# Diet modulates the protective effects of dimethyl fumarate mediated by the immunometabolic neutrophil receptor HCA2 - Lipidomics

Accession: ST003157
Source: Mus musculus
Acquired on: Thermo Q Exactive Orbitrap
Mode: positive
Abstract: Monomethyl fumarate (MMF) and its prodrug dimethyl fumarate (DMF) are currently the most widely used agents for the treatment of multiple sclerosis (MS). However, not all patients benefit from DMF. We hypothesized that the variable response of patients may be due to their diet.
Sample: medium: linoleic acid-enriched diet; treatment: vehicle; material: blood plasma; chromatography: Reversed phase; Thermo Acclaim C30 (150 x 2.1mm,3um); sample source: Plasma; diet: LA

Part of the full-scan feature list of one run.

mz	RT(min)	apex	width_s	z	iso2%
496.339	7.04	3.4e5	34	-	-
1401.039	7.10	5.2e6	12	1	35
876.550	7.10	5.1e6	15	1	-
798.563	7.10	4.2e6	28	1	-
826.534	7.10	3.9e6	23	1	-
762.525	7.10	2.5e6	18	3	-
1379.059	7.10	2.1e6	9	1	-
820.545	7.10	8.9e5	30	-	-
935.647	7.10	8.0e5	23	2	-
1356.797	7.10	7.1e5	12	-	-
1554.051	7.10	6.8e5	17	-	-
1416.757	7.10	6.0e5	12	1	-
1404.000	7.15	5.0e6	12	1	36
1382.019	7.15	4.3e6	12	1	37
1427.053	7.15	3.7e6	12	1	32
1430.013	7.15	2.9e6	9	1	-
1408.033	7.15	2.6e6	9	1	48
747.850	7.15	2.6e6	18	3	-
874.555	7.15	2.4e6	12	1	-
791.527	7.15	2.2e6	15	-	-
742.477	7.15	1.8e6	11	1	-
776.575	7.15	1.7e6	52	1	-
739.512	7.15	1.3e6	21	-	-
719.568	7.15	1.3e6	11	-	-
1112.758	7.15	1.1e6	21	2	-
667.430	7.15	9.3e5	11	-	-
683.547	7.15	7.6e5	12	-	-
811.481	7.15	7.3e5	15	-	-
862.478	7.15	4.2e5	14	-	-
927.497	7.15	4.2e5	23	-	-
1580.067	7.15	4.1e5	11	1	-
713.996	7.15	3.7e5	12	-	-
800.578	7.19	4.6e6	17	1	-
794.491	7.19	4.5e6	18	1	12
429.372	7.19	1.8e6	39	1	-
634.480	7.19	1.8e6	14	-	-
1454.015	7.19	1.7e6	11	-	-
1430.835	7.19	1.2e6	11	1	-
1169.713	7.19	1.1e6	14	-	-
704.587	7.19	1.1e6	14	-	-
959.124	7.19	9.8e5	18	-	-
913.632	7.19	7.5e5	18	2	-
980.632	7.19	6.3e5	29	2	-
597.486	7.19	5.3e5	26	1	-
724.836	7.19	4.7e5	18	-	-
859.518	7.19	4.7e5	14	-	-
784.459	7.19	3.8e5	21	-	-
1458.049	7.24	3.0e6	14	1	-
1480.031	7.24	3.0e6	11	1	-
1530.048	7.24	2.5e6	11	1	-
733.174	7.24	2.1e6	20	3	-
792.494	7.24	1.8e6	14	1	-
1105.695	7.24	1.5e6	11	1	-
1090.746	7.24	1.5e6	24	2	-
1477.070	7.24	1.2e6	14	1	39
1083.713	7.24	1.0e6	11	-	-
1032.682	7.24	3.9e5	34	-	-
709.827	7.24	3.8e5	17	3	-
656.462	7.24	3.3e5	11	-	-
844.506	7.29	5.2e6	14	1	-
694.523	7.29	2.9e6	11	-	-
936.608	7.29	8.3e5	21	2	-
834.478	7.29	4.7e5	11	-	-
894.522	7.29	4.5e5	29	-	-
959.627	7.29	4.2e5	29	-	-
1141.282	7.29	3.3e5	21	2	-
774.563	7.34	9.0e6	14	1	-
718.499	7.34	2.3e6	17	3	-
920.537	7.34	2.2e6	14	1	-
796.545	7.34	2.1e6	14	1	-
1068.732	7.34	1.6e6	20	2	-
850.594	7.34	1.3e6	31	-	-
829.678	7.34	1.2e6	21	1	-
914.597	7.34	8.1e5	27	2	-
764.518	7.34	5.1e5	39	-	-
891.620	7.34	5.1e5	15	2	-
495.440	7.34	4.4e5	32	-	-
802.534	7.38	1.8e7	16	1	-
630.446	7.38	4.5e6	20	1	-
1506.048	7.38	2.7e6	16	1	-
870.522	7.38	2.3e6	16	1	-
727.574	7.38	2.2e6	16	1	-
1046.719	7.38	1.9e6	21	2	-
703.825	7.38	1.7e6	24	3	-
1556.061	7.38	1.2e6	24	1	-
780.478	7.38	8.5e5	13	-	-
1424.056	7.38	7.8e5	16	-	-
892.583	7.38	5.7e5	36	2	-
1154.291	7.38	5.3e5	18	-	-
695.487	7.38	4.1e5	17	-	-
786.599	7.38	3.3e5	46	-	-
677.559	7.44	7.5e6	16	1	-
1510.079	7.44	7.1e6	22	1	-
1532.063	7.44	5.1e6	16	1	-
1561.103	7.44	5.0e6	16	-	-
1582.080	7.44	4.6e6	13	1	-
1550.034	7.44	4.1e6	19	1	42
753.020	7.44	2.8e6	16	-	-
1434.051	7.44	2.5e6	13	1	-
1456.032	7.44	2.0e6	22	1	-
